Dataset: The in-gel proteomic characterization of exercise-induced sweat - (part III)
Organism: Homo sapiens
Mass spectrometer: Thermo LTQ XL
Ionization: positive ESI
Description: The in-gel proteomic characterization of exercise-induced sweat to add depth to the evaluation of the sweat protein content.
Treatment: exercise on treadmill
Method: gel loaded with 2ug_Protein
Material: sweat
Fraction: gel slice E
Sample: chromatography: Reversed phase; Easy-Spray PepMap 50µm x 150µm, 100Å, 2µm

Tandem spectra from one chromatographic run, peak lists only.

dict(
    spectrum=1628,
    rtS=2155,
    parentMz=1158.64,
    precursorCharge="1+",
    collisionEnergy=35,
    peakList=[(404.30, 17), (500.07, 6), (505.38, 27), (548.35, 7), (631.32, 16), (663.27, 12), (668.37, 42), (681.45, 16), (693.39, 9), (699.37, 7), (744.39, 12), (749.38, 7), (750.36, 6), (762.49, 6), (767.47, 6), (776.40, 27), (781.45, 14), (794.43, 58), (806.44, 5), (812.36, 15), (862.39, 5), (863.33, 19), (879.48, 6), (881.55, 12), (889.46, 21), (907.52, 59), (925.55, 13), (944.55, 21), (976.46, 14), (994.53, 29), (1012.61, 8), (1096.83, 6), (1114.56, 12), (1122.64, 20), (1139.92, 19), (1140.67, 100)]
)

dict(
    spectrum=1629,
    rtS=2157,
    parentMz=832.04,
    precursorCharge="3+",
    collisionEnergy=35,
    peakList=[(283.18, 6), (311.08, 5), (416.39, 2), (439.13, 4), (614.31, 2), (617.33, 23), (639.23, 3), (643.05, 5), (686.63, 11), (717.03, 2), (722.98, 29), (728.96, 10), (743.14, 7), (752.39, 4), (783.39, 4), (786.59, 4), (807.42, 11), (808.09, 9), (813.46, 8), (814.46, 4), (822.61, 3), (863.14, 4), (871.95, 25), (872.59, 15), (928.24, 6), (928.86, 37), (984.21, 10), (993.02, 28), (993.73, 22), (1010.60, 4), (1028.45, 62), (1029.16, 60), (1084.21, 46), (1092.86, 100), (1093.82, 5), (1174.31, 5)]
)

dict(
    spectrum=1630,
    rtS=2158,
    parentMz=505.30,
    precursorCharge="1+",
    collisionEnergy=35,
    peakList=[(159.03, 3), (171.23, 4), (198.09, 8), (199.21, 7), (201.02, 10), (216.08, 44), (227.15, 7), (228.13, 5), (234.08, 89), (245.99, 3), (254.23, 3), (258.13, 3), (272.04, 18), (281.05, 3), (286.16, 5), (296.02, 10), (311.18, 5), (313.34, 4), (314.20, 5), (323.17, 5), (329.26, 7), (331.24, 10), (341.11, 46), (347.24, 31), (359.16, 55), (377.21, 4), (391.05, 5), (404.36, 10), (451.32, 5), (452.28, 5), (461.24, 33), (469.33, 28), (475.40, 4), (484.01, 3), (486.26, 6), (487.32, 100)]
)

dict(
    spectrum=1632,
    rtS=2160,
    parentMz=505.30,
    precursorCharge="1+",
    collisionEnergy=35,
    peakList=[(171.04, 6), (183.12, 3), (198.05, 8), (199.09, 6), (201.19, 9), (216.15, 45), (227.08, 10), (228.04, 4), (234.16, 86), (254.22, 4), (258.09, 3), (272.21, 16), (280.95, 4), (286.13, 3), (296.14, 10), (311.19, 4), (313.26, 3), (314.13, 8), (323.26, 4), (329.36, 6), (331.20, 10), (341.14, 51), (347.20, 32), (359.21, 56), (377.31, 4), (391.00, 4), (404.26, 9), (451.26, 5), (452.32, 6), (460.71, 5), (461.39, 29), (469.35, 29), (470.27, 3), (484.04, 3), (486.54, 9), (487.29, 100)]
)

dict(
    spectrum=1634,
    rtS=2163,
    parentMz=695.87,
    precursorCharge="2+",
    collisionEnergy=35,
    peakList=[(514.56, 19), (557.45, 6), (570.61, 20), (571.53, 17), (582.37, 21), (604.79, 13), (609.66, 11), (610.43, 6), (614.33, 13), (619.59, 7), (631.22, 8), (649.25, 21), (650.63, 20), (655.37, 12), (657.82, 32), (658.53, 22), (664.10, 40), (668.48, 25), (671.74, 6), (673.14, 100), (674.17, 14), (677.66, 44), (678.50, 46), (680.75, 23), (686.01, 21), (686.91, 49), (688.10, 7), (723.62, 9), (781.53, 19), (782.66, 9), (813.34, 6), (942.33, 6), (1045.65, 7), (1055.61, 10), (1056.59, 7), (1140.54, 7)]
)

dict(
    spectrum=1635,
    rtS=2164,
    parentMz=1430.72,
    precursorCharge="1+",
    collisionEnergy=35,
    peakList=[(1169.67, 4), (1197.69, 3), (1215.73, 2), (1235.95, 2), (1240.71, 4), (1258.70, 6), (1266.60, 3), (1284.74, 16), (1302.69, 100), (1386.79, 8), (1400.89, 2), (1412.76, 16)]
)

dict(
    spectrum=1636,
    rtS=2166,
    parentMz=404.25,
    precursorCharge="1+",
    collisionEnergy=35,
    peakList=[(129.07, 27), (130.14, 8), (143.18, 2), (147.10, 14), (171.02, 8), (198.07, 10), (199.14, 11), (216.09, 43), (217.04, 4), (234.14, 100), (240.20, 3), (258.10, 8), (347.41, 3), (351.22, 8), (367.78, 3), (368.52, 12), (369.36, 43), (385.25, 4), (386.20, 52), (387.30, 3)]
)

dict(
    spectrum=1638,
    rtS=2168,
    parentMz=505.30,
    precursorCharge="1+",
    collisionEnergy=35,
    peakList=[(147.16, 3), (159.05, 3), (170.97, 4), (198.06, 7), (199.04, 6), (201.04, 9), (216.09, 41), (227.05, 7), (228.15, 3), (234.12, 74), (246.08, 3), (254.10, 4), (258.23, 3), (272.21, 14), (296.13, 9), (311.19, 4), (313.20, 3), (314.10, 7), (323.24, 5), (329.29, 6), (331.13, 9), (341.20, 44), (347.25, 25), (359.07, 47), (377.24, 5), (391.13, 4), (404.26, 9), (443.21, 3), (451.31, 4), (452.35, 5), (461.30, 27), (469.27, 24), (470.25, 3), (475.35, 3), (487.31, 100), (490.30, 3)]
)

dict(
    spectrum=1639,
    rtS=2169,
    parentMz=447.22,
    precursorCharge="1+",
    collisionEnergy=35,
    peakList=[(136.02, 9), (173.03, 6), (178.13, 12), (196.98, 11), (201.01, 5), (215.13, 3), (219.13, 8), (223.09, 31), (237.22, 3), (246.97, 16), (251.05, 63), (265.08, 3), (266.22, 4), (267.23, 4), (284.13, 100), (316.07, 22), (318.25, 4), (319.23, 4), (334.02, 38), (346.11, 11), (360.13, 5), (362.18, 3), (384.16, 16), (400.37, 5), (401.30, 10), (402.26, 37), (403.25, 4), (411.17, 3), (418.49, 4), (419.15, 39), (428.59, 12), (429.23, 77), (430.24, 8), (431.03, 3), (437.88, 3), (438.70, 3)]
)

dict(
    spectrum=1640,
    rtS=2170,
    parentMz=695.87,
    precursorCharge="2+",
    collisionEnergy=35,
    peakList=[(223.23, 4), (548.67, 5), (570.82, 12), (571.52, 5), (582.10, 7), (583.02, 13), (591.98, 8), (597.27, 6), (603.55, 4), (604.74, 7), (610.50, 9), (639.70, 6), (643.19, 5), (649.53, 12), (650.85, 7), (655.14, 15), (657.78, 11), (658.44, 36), (659.22, 6), (660.30, 6), (664.26, 63), (665.13, 10), (668.43, 6), (671.56, 9), (672.79, 44), (673.51, 100), (677.25, 51), (678.37, 23), (679.19, 6), (680.42, 14), (685.76, 9), (686.68, 42), (687.63, 7), (781.38, 6), (1112.78, 5), (1155.34, 4)]
)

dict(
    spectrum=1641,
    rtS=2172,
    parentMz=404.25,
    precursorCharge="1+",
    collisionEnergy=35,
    peakList=[(129.06, 28), (130.12, 7), (143.07, 3), (147.09, 18), (171.08, 9), (198.08, 11), (199.05, 12), (216.08, 49), (217.20, 4), (223.22, 2), (234.13, 100), (239.96, 3), (257.67, 4), (258.29, 6), (347.32, 5), (351.23, 6), (368.23, 12), (369.26, 44), (385.67, 9), (386.28, 52), (387.16, 3)]
)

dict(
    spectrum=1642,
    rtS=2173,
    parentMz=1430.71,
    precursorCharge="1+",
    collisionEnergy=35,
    peakList=[(1169.62, 5), (1197.68, 3), (1215.74, 3), (1240.72, 4), (1258.78, 7), (1266.78, 3), (1284.67, 18), (1302.04, 6), (1302.67, 100), (1368.74, 2), (1386.68, 10), (1400.81, 2), (1412.75, 18)]
)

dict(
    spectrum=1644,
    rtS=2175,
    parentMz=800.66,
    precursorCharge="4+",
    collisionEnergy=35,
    peakList=[(345.10, 3), (353.88, 3), (684.69, 4), (699.04, 7), (706.58, 41), (707.79, 25), (734.43, 3), (735.93, 5), (736.78, 14), (750.48, 12), (775.87, 8), (776.78, 8), (780.98, 15), (782.27, 3), (785.52, 56), (787.82, 4), (807.26, 6), (819.72, 7), (823.13, 11), (856.69, 4), (861.48, 20), (889.20, 5), (890.65, 8), (910.55, 64), (922.29, 6), (937.51, 7), (943.55, 100), (981.38, 7), (994.36, 3), (1000.27, 55), (1026.38, 3), (1061.73, 3), (1064.93, 3), (1074.34, 9), (1110.69, 4), (1173.31, 3)]
)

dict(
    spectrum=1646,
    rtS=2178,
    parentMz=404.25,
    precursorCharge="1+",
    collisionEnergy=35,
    peakList=[(129.05, 28), (130.14, 6), (143.05, 2), (147.03, 15), (171.10, 8), (198.09, 11), (199.06, 10), (216.09, 45), (217.06, 4), (223.09, 2), (234.13, 100), (258.18, 9), (347.35, 4), (351.31, 8), (368.33, 14), (369.26, 38), (385.65, 9), (386.28, 45), (387.11, 3)]
)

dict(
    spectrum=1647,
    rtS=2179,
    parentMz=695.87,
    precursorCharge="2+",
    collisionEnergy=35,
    peakList=[(466.51, 6), (532.20, 7), (541.80, 8), (571.02, 28), (573.90, 7), (578.15, 11), (582.25, 10), (595.86, 6), (596.79, 6), (597.54, 7), (610.21, 8), (614.78, 7), (622.73, 9), (631.71, 9), (649.18, 30), (650.29, 10), (651.38, 12), (655.43, 22), (658.24, 53), (659.08, 12), (660.46, 8), (663.72, 23), (664.40, 45), (665.33, 13), (666.12, 6), (668.27, 8), (671.51, 11), (672.87, 95), (673.51, 100), (677.29, 51), (678.23, 35), (680.47, 47), (686.16, 26), (687.06, 41), (781.51, 8), (1112.85, 10)]
)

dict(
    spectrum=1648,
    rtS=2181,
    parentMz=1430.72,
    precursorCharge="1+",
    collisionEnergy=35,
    peakList=[(1169.72, 4), (1170.74, 2), (1197.65, 3), (1215.69, 2), (1240.75, 3), (1241.65, 2), (1258.84, 4), (1259.77, 3), (1266.67, 2), (1267.75, 2), (1284.70, 14), (1285.82, 8), (1302.68, 100), (1303.68, 49), (1368.77, 2), (1386.66, 8), (1387.84, 5), (1412.84, 15), (1413.76, 9)]
)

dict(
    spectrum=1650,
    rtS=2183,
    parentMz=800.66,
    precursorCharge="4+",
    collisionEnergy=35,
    peakList=[(353.72, 3), (373.11, 3), (472.26, 3), (538.60, 4), (684.62, 4), (699.12, 7), (706.52, 40), (707.87, 21), (736.73, 11), (750.50, 11), (775.72, 9), (776.59, 11), (777.85, 4), (780.92, 11), (785.47, 52), (787.33, 3), (807.04, 3), (807.70, 4), (819.56, 7), (823.04, 8), (861.44, 19), (890.66, 8), (904.22, 4), (907.35, 5), (910.50, 58), (922.26, 6), (937.21, 3), (937.81, 4), (943.56, 100), (981.32, 6), (1000.28, 53), (1056.28, 4), (1065.33, 7), (1074.01, 4), (1074.66, 5), (1110.80, 5)]
)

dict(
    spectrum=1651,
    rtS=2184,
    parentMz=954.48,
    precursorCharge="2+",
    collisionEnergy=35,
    peakList=[(560.58, 2), (718.58, 2), (899.61, 4), (903.82, 100), (905.09, 3), (935.87, 3), (936.56, 4), (987.62, 2), (1005.60, 4), (1042.24, 4), (1114.20, 2), (1118.14, 3), (1134.53, 2), (1190.58, 3), (1204.76, 37), (1205.64, 4), (1261.53, 3), (1348.63, 2), (1490.50, 4), (1761.79, 4)]
)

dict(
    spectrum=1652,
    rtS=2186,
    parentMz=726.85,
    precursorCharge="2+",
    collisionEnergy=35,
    peakList=[(301.16, 8), (611.48, 3), (619.65, 2), (641.14, 3), (654.12, 12), (661.93, 5), (663.08, 100), (695.84, 3), (703.82, 5), (704.83, 8), (705.48, 3), (708.77, 6), (709.52, 3), (717.11, 5), (718.23, 7), (1302.64, 6), (1303.73, 4)]
)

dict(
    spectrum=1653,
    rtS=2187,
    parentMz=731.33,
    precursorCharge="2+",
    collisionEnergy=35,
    peakList=[(229.01, 2), (314.62, 2), (360.04, 7), (473.21, 12), (614.92, 2), (617.52, 5), (625.67, 3), (650.20, 3), (650.84, 2), (657.38, 3), (659.34, 2), (669.07, 2), (670.49, 2), (672.32, 6), (673.24, 4), (678.65, 15), (679.43, 3), (686.10, 7), (686.97, 6), (687.89, 59), (692.00, 11), (694.71, 12), (695.39, 5), (699.65, 4), (700.81, 59), (701.52, 13), (708.00, 5), (709.21, 27), (710.06, 100), (713.80, 26), (714.51, 14), (715.49, 2), (716.20, 3), (717.07, 6), (722.15, 4), (723.09, 6)]
)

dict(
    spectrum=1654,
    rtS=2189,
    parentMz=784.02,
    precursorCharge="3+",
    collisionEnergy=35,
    peakList=[(301.28, 27), (405.26, 10), (487.31, 18), (488.34, 17), (489.24, 9), (490.28, 10), (503.29, 10), (504.34, 17), (505.39, 33), (506.38, 40), (507.47, 36), (521.81, 15), (531.35, 14), (532.44, 16), (550.40, 14), (573.19, 13), (601.52, 10), (611.25, 20), (619.42, 23), (637.52, 9), (670.52, 14), (696.89, 85), (720.07, 13), (726.43, 28), (731.55, 29), (739.23, 10), (747.42, 25), (761.72, 14), (765.52, 100), (766.51, 28), (888.88, 12), (889.49, 51), (890.50, 9), (960.45, 50), (1045.04, 13), (1073.48, 10)]
)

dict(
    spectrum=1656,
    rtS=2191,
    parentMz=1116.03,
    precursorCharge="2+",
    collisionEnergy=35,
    peakList=[(361.23, 13), (628.39, 100), (759.27, 16), (760.37, 15), (777.33, 11), (791.49, 82), (872.53, 11), (873.43, 24), (890.36, 13), (938.56, 24), (960.43, 15), (977.43, 17), (1001.95, 9), (1039.52, 27), (1098.22, 72), (1140.65, 11), (1197.64, 27), (1254.63, 58), (1255.69, 10), (1341.63, 63), (1342.78, 11), (1344.66, 25), (1404.65, 11), (1422.64, 31), (1423.72, 16), (1440.66, 33), (1454.67, 66), (1455.87, 10), (1567.75, 12), (1585.63, 44), (1586.65, 26), (1603.68, 57), (1604.71, 16), (1852.77, 11), (1870.96, 33), (1941.93, 15)]
)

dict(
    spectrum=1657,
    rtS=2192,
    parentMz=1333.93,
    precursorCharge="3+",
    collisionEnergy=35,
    peakList=[(657.35, 9), (999.67, 12), (1101.07, 2), (1140.00, 3), (1237.10, 21), (1263.18, 3), (1316.63, 4), (1445.72, 39), (1446.51, 6), (1526.70, 95), (1527.32, 25), (1528.11, 3), (1591.15, 25), (1591.84, 8), (1628.38, 3), (1672.18, 100), (1672.89, 23), (1709.42, 16), (1817.83, 3), (1854.94, 19)]
)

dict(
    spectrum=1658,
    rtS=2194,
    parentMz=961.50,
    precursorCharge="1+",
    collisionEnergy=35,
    peakList=[(301.17, 44), (373.32, 16), (441.07, 17), (458.26, 17), (464.44, 14), (497.23, 14), (504.30, 27), (526.19, 27), (553.39, 14), (554.26, 30), (570.26, 14), (571.19, 25), (572.25, 32), (589.21, 55), (611.35, 19), (617.39, 64), (656.67, 15), (657.36, 18), (660.40, 17), (667.28, 49), (683.55, 14), (684.48, 35), (685.33, 94), (702.32, 100), (732.49, 15), (770.25, 19), (797.46, 14), (798.32, 41), (815.46, 23), (846.53, 87), (860.58, 26), (896.52, 14), (916.55, 21), (942.65, 50), (943.50, 45), (944.52, 57)]
)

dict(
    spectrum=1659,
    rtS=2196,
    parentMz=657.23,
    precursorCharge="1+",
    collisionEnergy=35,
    peakList=[(366.02, 17), (429.42, 14), (435.32, 15), (442.31, 10), (459.35, 11), (496.91, 12), (500.36, 12), (508.94, 18), (523.85, 11), (525.86, 10), (528.18, 10), (539.09, 13), (543.02, 47), (551.13, 11), (567.18, 16), (571.29, 12), (577.08, 15), (592.34, 15), (593.41, 26), (595.18, 9), (604.91, 25), (609.95, 11), (612.00, 26), (613.36, 12), (621.57, 21), (624.27, 14), (626.73, 23), (628.45, 23), (634.30, 36), (635.07, 12), (638.27, 73), (639.25, 70), (640.42, 15), (641.98, 23), (647.63, 100), (648.62, 11)]
)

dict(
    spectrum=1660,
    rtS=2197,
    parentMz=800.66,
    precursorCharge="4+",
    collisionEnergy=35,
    peakList=[(699.53, 14), (706.56, 34), (707.86, 31), (735.96, 5), (736.86, 14), (750.51, 11), (765.63, 6), (773.59, 4), (774.81, 5), (775.78, 7), (776.50, 8), (777.21, 5), (780.57, 6), (781.18, 9), (782.49, 11), (783.38, 7), (785.61, 55), (787.69, 7), (807.23, 7), (819.60, 7), (823.01, 7), (856.82, 5), (861.43, 10), (862.15, 7), (889.15, 5), (890.60, 8), (904.46, 5), (910.67, 61), (922.54, 4), (937.59, 8), (942.93, 6), (943.67, 100), (981.31, 8), (1000.28, 47), (1001.05, 6), (1074.81, 6)]
)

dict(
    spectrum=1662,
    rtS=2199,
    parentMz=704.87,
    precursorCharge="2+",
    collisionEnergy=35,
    peakList=[(223.12, 4), (234.19, 6), (251.03, 6), (346.10, 9), (404.28, 15), (429.17, 7), (447.10, 19), (465.37, 14), (505.39, 24), (560.17, 10), (570.89, 19), (579.89, 6), (592.19, 13), (600.40, 4), (610.23, 22), (614.31, 4), (628.45, 15), (668.37, 78), (686.98, 25), (695.89, 16), (723.33, 23), (741.36, 12), (781.45, 100), (886.36, 9), (904.50, 4), (944.54, 95), (969.44, 4), (987.50, 9), (1005.38, 5), (1044.58, 4), (1045.63, 59), (1140.68, 5), (1157.59, 12), (1158.77, 34), (1175.58, 12), (1245.69, 5)]
)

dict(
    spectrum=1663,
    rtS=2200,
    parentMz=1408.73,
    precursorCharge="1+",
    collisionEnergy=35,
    peakList=[(505.33, 13), (560.21, 11), (650.36, 7), (668.48, 46), (678.32, 6), (693.28, 8), (705.39, 6), (723.38, 16), (750.44, 6), (781.52, 20), (794.39, 6), (806.32, 8), (809.38, 8), (863.35, 17), (881.57, 11), (886.50, 6), (944.62, 10), (976.53, 6), (987.36, 8), (994.41, 12), (1026.54, 14), (1044.44, 24), (1045.61, 9), (1062.53, 8), (1113.56, 7), (1139.58, 16), (1157.54, 27), (1158.65, 7), (1175.62, 13), (1226.68, 11), (1244.64, 19), (1262.55, 8), (1346.66, 6), (1364.79, 11), (1372.59, 19), (1390.74, 100)]
)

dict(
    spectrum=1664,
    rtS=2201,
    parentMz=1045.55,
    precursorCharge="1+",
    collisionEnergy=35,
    peakList=[(404.24, 26), (435.26, 7), (446.29, 7), (500.11, 8), (505.36, 47), (518.13, 12), (586.58, 6), (606.20, 6), (624.43, 7), (631.32, 15), (636.33, 8), (650.49, 9), (663.28, 31), (668.39, 70), (681.33, 61), (693.40, 8), (699.38, 17), (732.39, 7), (749.50, 12), (750.41, 23), (766.35, 9), (767.47, 8), (768.40, 12), (776.47, 33), (781.43, 39), (784.52, 10), (794.38, 80), (812.45, 16), (863.43, 24), (881.41, 38), (899.39, 9), (983.73, 6), (1001.55, 42), (1009.55, 22), (1026.60, 14), (1027.51, 100)]
)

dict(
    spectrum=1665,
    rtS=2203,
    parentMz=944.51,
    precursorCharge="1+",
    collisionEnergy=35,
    peakList=[(347.34, 6), (390.20, 10), (404.35, 27), (407.36, 8), (417.25, 9), (435.09, 10), (440.05, 6), (503.20, 12), (505.38, 43), (530.45, 10), (548.14, 12), (552.44, 6), (553.31, 16), (570.45, 8), (580.25, 27), (598.23, 22), (609.37, 6), (617.29, 8), (638.36, 6), (648.45, 7), (649.33, 20), (650.38, 15), (665.57, 7), (666.42, 20), (667.34, 14), (668.42, 88), (683.46, 20), (685.25, 7), (693.37, 62), (711.41, 23), (753.48, 6), (762.38, 14), (780.39, 42), (798.44, 14), (908.46, 18), (926.50, 100)]
)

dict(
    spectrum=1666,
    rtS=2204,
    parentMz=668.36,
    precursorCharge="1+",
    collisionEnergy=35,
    peakList=[(216.06, 9), (234.10, 25), (246.98, 5), (265.14, 5), (304.05, 28), (322.16, 11), (328.12, 6), (347.29, 8), (368.53, 5), (372.54, 7), (373.17, 11), (390.36, 9), (391.13, 11), (404.33, 37), (407.29, 33), (417.36, 6), (435.18, 15), (458.21, 8), (459.28, 5), (476.23, 12), (477.18, 5), (486.14, 8), (487.19, 5), (494.28, 8), (504.18, 34), (505.41, 12), (522.31, 20), (540.25, 9), (569.93, 7), (589.28, 10), (614.46, 7), (615.50, 16), (632.43, 36), (633.43, 12), (650.33, 100), (659.49, 6)]
)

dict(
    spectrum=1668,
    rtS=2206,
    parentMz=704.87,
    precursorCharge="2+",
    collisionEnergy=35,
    peakList=[(234.10, 6), (251.15, 6), (346.12, 9), (404.28, 16), (429.05, 6), (447.09, 20), (465.23, 15), (505.40, 25), (560.24, 9), (570.97, 16), (579.82, 8), (592.11, 14), (600.29, 4), (610.19, 24), (614.44, 4), (628.40, 16), (650.35, 4), (668.40, 75), (686.99, 28), (695.96, 19), (723.28, 23), (741.34, 15), (763.57, 4), (781.44, 100), (886.31, 9), (904.42, 5), (944.52, 97), (969.45, 7), (987.44, 8), (1005.52, 5), (1044.75, 6), (1045.65, 63), (1157.45, 12), (1158.64, 41), (1175.48, 12), (1245.72, 5)]
)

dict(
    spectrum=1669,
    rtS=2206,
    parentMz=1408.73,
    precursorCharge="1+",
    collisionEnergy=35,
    peakList=[(505.42, 15), (560.07, 15), (650.53, 7), (667.79, 9), (668.52, 40), (678.41, 7), (693.42, 7), (705.26, 6), (723.42, 13), (750.20, 6), (780.43, 7), (781.45, 19), (794.43, 11), (806.37, 6), (863.32, 21), (881.40, 16), (886.44, 6), (944.54, 13), (987.57, 10), (994.61, 12), (1026.48, 16), (1044.50, 25), (1045.66, 14), (1062.46, 10), (1113.56, 6), (1139.49, 14), (1157.55, 26), (1158.73, 11), (1175.55, 12), (1226.56, 10), (1244.61, 22), (1262.61, 8), (1346.78, 6), (1364.88, 10), (1372.71, 19), (1390.71, 100)]
)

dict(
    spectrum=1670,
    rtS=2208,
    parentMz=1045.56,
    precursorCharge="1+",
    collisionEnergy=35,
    peakList=[(404.29, 19), (504.39, 6), (505.40, 35), (518.35, 8), (548.35, 5), (586.37, 5), (631.38, 11), (636.33, 6), (650.48, 7), (663.28, 24), (668.41, 54), (681.35, 45), (693.39, 8), (699.39, 12), (732.31, 5), (749.55, 9), (750.42, 18), (766.53, 8), (768.49, 9), (776.50, 24), (781.39, 30), (784.46, 8), (794.53, 62), (812.45, 13), (863.47, 20), (881.49, 30), (899.46, 8), (983.51, 9), (1001.03, 10), (1001.64, 25), (1009.57, 16), (1012.36, 8), (1013.01, 100), (1013.77, 32), (1026.75, 12), (1027.54, 80)]
)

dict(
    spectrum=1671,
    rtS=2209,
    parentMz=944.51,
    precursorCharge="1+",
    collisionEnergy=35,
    peakList=[(390.28, 8), (404.29, 24), (407.39, 8), (417.20, 12), (435.31, 10), (503.23, 14), (504.50, 10), (505.31, 50), (508.24, 7), (522.27, 8), (530.34, 12), (548.29, 14), (553.31, 19), (570.37, 11), (580.30, 28), (598.22, 29), (617.31, 10), (648.41, 10), (649.24, 25), (650.30, 17), (665.51, 10), (666.41, 19), (667.41, 17), (668.46, 100), (683.35, 24), (685.30, 7), (693.41, 79), (711.35, 28), (762.37, 16), (770.42, 8), (780.41, 52), (798.55, 14), (900.58, 7), (908.52, 20), (925.84, 10), (926.56, 93)]
)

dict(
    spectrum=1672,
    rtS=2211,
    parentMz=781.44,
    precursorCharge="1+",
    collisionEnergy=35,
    peakList=[(234.32, 7), (272.08, 7), (304.05, 7), (322.14, 6), (341.22, 6), (345.11, 8), (347.35, 11), (359.24, 6), (385.08, 11), (390.16, 16), (404.28, 29), (407.22, 22), (417.15, 12), (435.24, 25), (459.34, 6), (469.22, 6), (485.62, 12), (486.29, 30), (487.44, 15), (502.43, 20), (503.46, 20), (504.41, 16), (505.28, 87), (520.29, 27), (530.25, 31), (548.38, 25), (572.39, 7), (589.32, 6), (599.42, 17), (607.37, 7), (617.26, 38), (635.33, 13), (668.55, 17), (719.50, 7), (745.46, 31), (763.41, 100)]
)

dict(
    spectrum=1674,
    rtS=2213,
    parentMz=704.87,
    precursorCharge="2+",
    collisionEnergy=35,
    peakList=[(234.08, 6), (251.01, 6), (346.12, 8), (404.37, 13), (429.12, 6), (446.75, 6), (447.38, 13), (465.23, 17), (505.38, 22), (560.24, 9), (570.96, 16), (579.83, 7), (592.19, 16), (600.28, 4), (610.36, 20), (628.25, 18), (650.48, 4), (668.34, 72), (687.04, 29), (695.98, 17), (723.33, 22), (741.31, 13), (763.49, 4), (781.44, 100), (886.33, 8), (904.54, 5), (944.48, 98), (969.28, 6), (987.57, 6), (1005.41, 5), (1044.65, 5), (1045.64, 68), (1157.49, 10), (1158.62, 37), (1175.59, 10), (1245.69, 5)]
)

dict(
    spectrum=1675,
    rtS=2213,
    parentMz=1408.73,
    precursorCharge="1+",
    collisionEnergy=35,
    peakList=[(505.35, 18), (560.13, 16), (650.37, 7), (668.44, 53), (678.38, 7), (693.46, 7), (705.27, 7), (723.38, 16), (750.25, 8), (780.39, 6), (781.48, 22), (794.32, 10), (809.38, 7), (856.36, 8), (863.32, 22), (881.40, 13), (944.65, 15), (969.59, 7), (994.65, 14), (1026.50, 21), (1044.44, 26), (1045.63, 13), (1062.52, 9), (1113.42, 8), (1139.51, 13), (1157.59, 31), (1158.70, 11), (1175.59, 11), (1226.57, 13), (1244.64, 24), (1262.50, 10), (1346.71, 8), (1364.75, 14), (1372.69, 21), (1390.10, 9), (1390.73, 100)]
)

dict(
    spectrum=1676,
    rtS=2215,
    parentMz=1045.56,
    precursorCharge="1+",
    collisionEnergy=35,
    peakList=[(404.28, 30), (446.21, 8), (500.20, 11), (505.39, 48), (518.32, 11), (530.32, 7), (631.30, 18), (636.32, 9), (650.49, 11), (663.28, 27), (668.40, 77), (681.34, 66), (693.42, 8), (699.32, 17), (732.38, 9), (749.35, 11), (750.44, 32), (766.43, 10), (767.36, 7), (768.32, 14), (776.45, 36), (781.52, 42), (794.40, 88), (812.37, 23), (845.41, 8), (863.45, 23), (881.47, 37), (899.42, 12), (983.51, 8), (1000.95, 9), (1001.62, 39), (1009.64, 22), (1012.93, 43), (1013.74, 17), (1026.94, 28), (1027.62, 100)]
)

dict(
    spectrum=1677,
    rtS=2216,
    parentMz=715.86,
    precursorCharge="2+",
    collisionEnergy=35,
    peakList=[(447.27, 8), (527.33, 15), (534.29, 10), (582.21, 10), (591.01, 77), (634.36, 46), (635.02, 8), (675.33, 8), (685.02, 17), (690.40, 49), (691.58, 13), (693.85, 42), (698.21, 44), (701.12, 10), (706.44, 23), (707.10, 81), (803.46, 57), (804.55, 9), (838.48, 9), (939.52, 9), (966.59, 100), (967.67, 21), (1049.65, 10), (1067.63, 91), (1068.64, 24), (1169.66, 10), (1180.12, 10), (1180.74, 32), (1181.75, 12), (1197.69, 33), (1198.62, 13), (1266.64, 9), (1267.76, 18), (1284.61, 35), (1285.62, 11), (1302.79, 18)]
)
